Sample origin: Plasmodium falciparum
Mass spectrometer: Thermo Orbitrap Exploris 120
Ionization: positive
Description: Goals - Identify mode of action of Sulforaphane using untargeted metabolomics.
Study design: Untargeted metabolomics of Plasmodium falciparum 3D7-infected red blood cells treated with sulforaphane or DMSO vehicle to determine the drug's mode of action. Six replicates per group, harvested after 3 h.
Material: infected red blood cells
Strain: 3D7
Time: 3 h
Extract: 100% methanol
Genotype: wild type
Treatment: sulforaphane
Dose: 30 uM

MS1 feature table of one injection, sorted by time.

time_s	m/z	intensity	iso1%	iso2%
221	790.537	3.0e5	-	-
221	190.148	2.9e5	-	-
221	651.649	2.5e5	-	-
222	610.541	1.5e6	-	-
222	172.116	3.0e5	-	-
222	774.545	2.4e5	-	-
223	634.541	1.6e6	-	-
223	750.591	1.1e6	-	-
223	178.144	5.4e5	-	-
223	608.525	4.6e5	-	-
223	789.679	4.1e5	-	-
223	773.653	3.8e5	-	-
223	606.553	3.7e5	-	-
223	520.509	2.9e5	-	-
223	631.621	2.5e5	-	-
223	82.505	2.4e5	-	-
224	214.091	1.2e6	-	-
224	658.541	7.7e5	-	-
224	801.619	7.0e5	-	-
224	734.535	4.8e5	-	-
224	578.522	4.2e5	-	-
224	106.086	3.2e5	-	-
224	313.274	3.0e5	-	-
225	358.368	1.7e6	-	-
225	79.838	1.4e6	-	-
225	82.729	5.4e5	-	-
225	760.476	4.5e5	-	-
225	726.544	3.8e5	-	-
225	194.118	2.5e5	-	-
225	90.055	2.1e5	-	-
226	737.579	2.2e6	13	-
226	854.575	3.6e5	-	-
226	1004.789	3.0e5	-	-
227	761.552	1.1e6	-	-
227	786.553	6.2e5	-	-
227	761.517	5.7e5	-	-
227	758.525	4.5e5	-	-
227	213.095	2.8e5	-	-
228	86.179	5.4e5	-	-
228	823.605	4.6e5	-	-
228	132.102	3.6e5	-	-
228	224.186	3.4e5	-	-
228	131.118	2.7e5	-	-
228	752.527	2.4e5	-	-
229	611.185	1.1e6	-	-
229	79.950	5.5e5	-	-
229	663.453	3.2e5	-	-
229	678.507	2.1e5	-	-
230	86.067	1.2e6	-	-
230	718.573	8.2e5	-	-
230	758.606	6.7e5	-	-
230	760.669	4.5e5	-	-
230	80.037	3.0e5	-	-
230	783.606	2.2e5	-	-
231	686.572	7.4e5	-	-
231	166.089	6.2e5	-	-
231	703.545	3.9e5	-	-
231	90.291	3.7e5	-	-
231	190.148	3.4e5	-	-
231	83.177	2.9e5	-	-
232	471.354	2.0e6	29	-
232	800.617	1.3e6	-	-
232	128.071	5.3e5	-	-
232	702.563	3.7e5	-	-
232	721.593	3.6e5	-	-
232	819.666	3.4e5	-	-
232	790.537	2.7e5	-	-
232	106.086	2.5e5	-	-
232	777.619	7.9e5	-	-
232	611.544	7.5e5	-	-
232	761.529	6.9e5	-	-
232	95.060	6.3e5	-	-
232	192.159	4.6e5	-	-
232	274.274	3.8e5	-	-
232	642.593	3.5e5	-	-
232	628.602	2.9e5	-	-
232	782.605	2.7e5	-	-
232	125.071	2.4e5	-	-
232	763.532	2.3e5	-	-
233	660.557	2.1e6	-	-
233	659.544	3.4e5	-	-
233	92.958	2.5e5	-	-
234	637.560	1.2e6	-	-
234	186.124	6.0e5	-	-
234	833.587	2.6e5	-	-
234	904.590	2.5e5	-	-
234	774.546	2.1e5	-	-
235	213.098	2.1e6	-	-
235	100.076	3.1e5	-	-
235	166.086	2.7e5	-	-
236	760.656	8.7e5	-	-
236	90.067	5.5e5	-	-
236	190.147	2.8e5	-	-
236	114.066	2.0e5	-	-
237	302.305	2.5e5	-	-
238	824.616	2.4e5	-	-
239	760.500	4.8e5	-	-
239	732.589	4.6e5	-	-
239	818.662	4.5e5	-	-
239	782.605	3.8e5	-	-
239	684.557	2.8e5	-	-
239	86.060	2.3e5	-	-
240	755.577	3.2e5	-	-
241	313.274	3.2e5	-	-
242	112.087	6.9e5	-	-
242	718.594	4.1e5	-	-
243	679.512	1.4e6	-	-
243	999.706	2.3e5	-	-
243	162.149	4.6e5	-	-
243	738.582	3.2e5	-	-
243	758.526	3.0e5	-	-
244	84.286	2.1e6	-	-
244	646.614	1.8e6	-	-
244	82.953	1.1e6	-	-
244	882.607	1.1e6	73	-
244	151.096	9.3e5	-	-
244	104.071	9.1e5	-	-
244	359.371	4.7e5	-	-
244	775.641	3.0e5	-	-
244	85.395	2.8e5	-	-
244	183.160	2.7e5	-	-
244	733.591	2.6e5	-	-
244	130.086	2.5e5	-	-
245	72.081	1.5e6	-	-
245	778.575	1.5e6	-	-
245	788.567	1.3e6	57	-
245	758.606	9.4e5	-	-
245	760.513	7.6e5	-	-
245	761.647	6.7e5	-	-
245	132.102	2.3e5	-	-
246	614.563	4.5e5	-	-
246	214.099	2.9e5	-	-
247	760.220	3.2e5	-	-
247	285.241	2.8e5	-	-
247	676.660	2.8e5	-	-
247	82.840	2.4e5	-	-
248	720.589	8.8e5	-	-
248	781.593	8.6e5	-	-
248	647.617	7.8e5	-	-
248	754.567	6.3e5	-	-
248	634.649	2.3e5	-	-
248	601.519	2.3e5	-	-
248	735.629	2.2e5	-	-
248	454.347	2.2e5	-	-
248	757.595	2.2e5	-	-
248	738.541	2.1e5	-	-
249	765.610	9.8e5	-	-
249	773.625	8.7e5	-	-
249	804.638	5.6e5	-	-
249	89.071	4.8e5	-	-
249	927.820	3.6e5	-	-
249	634.613	3.1e5	-	-
249	854.574	2.4e5	-	-
249	300.278	2.3e5	-	-
249	674.645	2.2e5	-	-
250	87.848	1.1e6	-	-
250	194.085	5.3e5	-	-
250	703.546	3.1e5	-	-
250	70.953	2.4e5	-	-
251	662.572	1.5e6	45	-
251	689.592	5.5e5	-	-
251	734.613	5.0e5	-	-
251	665.591	3.9e5	-	-
251	114.091	2.5e5	-	-
251	213.095	2.4e5	-	-
251	575.503	2.2e5	-	-
252	780.590	2.0e6	-	-
252	84.734	1.5e6	-	-
252	605.550	8.4e5	-	-
252	84.846	7.7e5	-	-
252	766.575	5.7e5	-	-
252	90.067	5.5e5	-	-
252	749.625	5.1e5	-	-
252	83.064	4.8e5	-	-
252	90.634	3.7e5	-	-
252	702.563	3.0e5	-	-
252	83.177	2.8e5	-	-
252	106.086	2.2e5	-	-
252	257.149	2.2e5	-	-
253	538.163	2.8e5	-	-
253	822.637	2.6e5	-	-
253	687.200	2.5e5	-	-
253	772.621	1.4e6	-	-
254	747.607	1.2e6	-	-
254	642.594	4.3e5	-	-
254	330.337	2.1e5	-	-
255	816.648	2.1e6	-	-
255	786.527	2.8e5	-	-
255	617.179	2.2e5	-	-
256	814.632	2.1e6	-	-
257	761.517	3.6e5	-	-
257	190.148	2.6e5	-	-
257	172.116	2.3e5	-	-
258	664.589	6.7e5	-	-
258	213.123	2.4e5	-	-
258	279.093	2.3e5	-	-
258	1029.793	2.3e5	-	-
258	613.181	2.0e5	-	-
259	688.588	9.0e5	-	-
259	626.572	5.0e5	-	-
259	389.812	4.2e5	-	-
259	623.617	3.9e5	-	-
259	819.666	3.8e5	-	-
259	168.123	3.0e5	-	-
259	118.142	2.9e5	-	-
259	690.562	2.3e5	-	-
259	824.616	2.0e5	-	-
260	641.592	1.7e6	-	-
260	222.112	3.7e5	-	-
261	650.634	5.1e5	-	-
261	971.673	4.6e5	-	-
261	1031.808	4.2e5	-	-
261	760.501	3.5e5	-	-
261	604.538	3.2e5	-	-
261	788.692	2.8e5	-	-
261	194.118	2.8e5	-	-
261	635.618	2.4e5	-	-
261	767.580	2.3e5	-	-
261	497.338	2.1e5	-	-
262	734.613	3.8e5	-	-
262	132.102	3.2e5	-	-
262	721.594	3.1e5	-	-
263	90.410	1.4e6	-	-
263	90.634	4.0e5	-	-
263	708.543	3.3e5	-	-
263	234.077	2.6e5	-	-
263	787.557	2.4e5	-	-
263	864.800	2.0e5	-	-
263	100.076	2.0e5	-	-
264	775.641	4.6e5	-	-
264	778.623	3.6e5	-	-
264	735.629	2.8e5	-	-
264	759.609	3.5e5	-	-
265	613.560	1.8e6	-	-
265	339.289	7.0e5	-	-
265	631.622	4.9e5	-	-
265	768.590	3.4e5	-	-
265	680.584	2.1e5	-	-
266	865.579	2.9e5	-	-
267	145.097	4.3e5	-	-
267	106.086	2.3e5	-	-
268	720.550	2.0e6	-	-
268	817.652	1.1e6	-	-
268	761.530	5.1e5	-	-
268	625.237	2.6e5	-	-
268	257.150	2.4e5	-	-
268	102.128	2.3e5	-	-
268	238.099	2.2e5	-	-
268	790.679	2.1e5	-	-
268	771.607	2.0e5	-	-
269	676.660	3.7e5	-	-
269	133.133	3.3e5	-	-
269	760.488	3.1e5	-	-
269	698.255	3.1e5	-	-
270	79.029	2.1e5	-	-
271	761.542	8.1e5	-	-
271	760.501	4.3e5	-	-
271	788.527	3.2e5	-	-
271	172.116	2.2e5	-	-
272	90.410	1.5e6	-	-
272	630.618	9.2e5	-	-
272	760.221	2.9e5	-	-
272	972.676	2.6e5	-	-
272	1002.774	2.3e5	-	-
273	720.551	2.0e6	-	-
274	803.636	1.2e6	-	-
274	603.534	6.7e5	-	-
274	90.634	5.3e5	-	-
274	782.605	4.4e5	-	-
274	674.645	2.9e5	-	-
274	575.503	2.6e5	-	-
274	786.527	2.5e5	-	-
274	809.654	2.4e5	-	-
274	815.637	1.0e6	-	-
274	748.619	9.6e5	-	-
274	634.613	2.8e5	-	-
274	824.616	2.4e5	-	-
275	1028.789	3.3e5	-	-
275	830.719	2.6e5	-	-
275	790.678	2.1e5	-	-
277	708.545	2.5e5	-	-
278	118.086	1.6e6	-	-
278	314.280	6.7e5	-	-
278	1030.804	5.9e5	-	-
278	239.139	2.6e5	-	-
278	341.305	2.2e5	-	-
279	814.556	4.7e5	33	-
279	72.070	2.6e5	-	-
280	118.142	2.4e5	-	-
281	774.637	8.5e5	-	-
281	761.634	5.7e5	-	-
281	82.048	2.2e5	-	-
282	86.060	2.0e5	-	-
283	90.091	1.7e6	-	-
283	183.160	2.7e5	-	-
283	940.796	2.1e5	-	-
284	90.410	1.5e6	-	-
284	224.128	8.3e5	-	-
284	1032.819	4.3e5	-	-
284	634.650	3.1e5	-	-
285	818.664	6.3e5	-	-
285	705.590	4.6e5	-	-
285	417.198	2.9e5	-	-
285	677.664	2.6e5	-	-
285	1002.774	2.6e5	-	-
285	568.566	2.6e5	-	-
285	675.648	2.8e5	-	-
285	786.553	2.3e5	-	-
285	793.640	2.1e5	-	-
286	777.620	8.6e5	-	-
287	650.646	1.2e6	51	-
287	622.614	7.3e5	-	-
287	1004.789	5.7e5	-	-
287	679.511	3.1e5	-	-
287	797.625	2.2e5	-	-
288	118.123	5.9e5	-	-
288	782.602	3.4e5	-	-
288	919.758	3.2e5	-	-
288	837.774	2.4e5	-	-
289	1033.823	2.6e5	-	-
289	809.654	2.2e5	-	-
289	617.180	2.0e5	-	-
290	761.552	3.5e5	-	-
290	734.527	2.9e5	-	-
290	790.682	2.7e5	-	-
291	1005.793	4.2e5	-	-
291	892.738	4.0e5	-	-
291	904.590	2.3e5	-	-
292	906.841	2.4e5	-	-
293	634.613	2.3e5	-	-
294	831.696	2.4e5	-	-
294	604.538	2.3e5	-	-
295	720.551	1.4e6	-	-
295	916.795	3.1e5	-	-
295	970.786	2.4e5	-	-
295	708.545	2.1e5	-	-
295	90.410	1.5e6	-	-
295	761.518	2.6e5	-	-
295	893.743	2.6e5	-	-
297	575.503	2.4e5	-	-
297	145.097	2.2e5	-	-
298	720.552	1.4e6	-	-
298	777.621	6.0e5	-	-
298	90.055	2.2e5	-	-
299	824.761	2.5e5	-	-
300	81.619	1.6e6	-	-
300	940.796	3.0e5	-	-
300	859.757	2.2e5	-	-
300	199.217	2.1e5	-	-
301	131.118	3.6e5	-	-
301	914.780	3.6e5	-	-
301	184.144	2.5e5	-	-
301	132.102	2.0e5	-	-
302	834.755	3.0e5	-	-
302	239.139	2.1e5	-	-
304	104.071	7.6e5	-	-
305	185.128	7.4e5	-	-
305	852.792	4.5e5	-	-
305	300.278	3.2e5	-	-
307	789.581	2.7e5	-	-
307	904.591	2.6e5	-	-
307	721.594	2.1e5	-	-
307	886.785	5.4e5	-	-
307	889.805	3.7e5	-	-
307	782.605	2.5e5	-	-
307	761.531	2.2e5	-	-
308	903.821	1.9e6	-	-
308	894.755	1.2e6	-	-
308	844.737	9.4e5	-	-
308	927.821	8.6e5	-	-
308	946.785	7.2e5	-	-
308	868.738	6.2e5	-	-
308	79.838	6.1e5	-	-
308	918.755	5.3e5	-	-
308	944.771	3.7e5	79	-
308	929.835	2.1e5	-	-
309	822.755	7.9e5	-	-
310	849.774	1.5e6	-	-
310	912.801	3.3e5	-	-
310	972.801	3.3e5	-	-
310	882.754	2.2e5	-	-
310	193.134	2.0e5	-	-
311	949.805	6.4e5	-	-
311	864.799	3.0e5	-	-
311	942.811	2.2e5	-	-
312	846.755	1.4e6	-	-
312	869.742	4.2e5	-	-
313	895.757	8.4e5	-	-
313	862.787	7.4e5	-	-
313	858.755	3.3e5	-	-
314	951.821	7.6e5	64	-
314	928.827	5.6e5	-	-
314	905.835	5.5e5	-	-
314	836.771	4.0e5	-	-
314	890.816	3.8e5	-	-
314	97.199	2.2e5	-	-
316	845.741	5.5e5	-	-
316	823.758	5.1e5	31	-
316	865.580	2.8e5	-	-
316	913.804	2.2e5	-	-
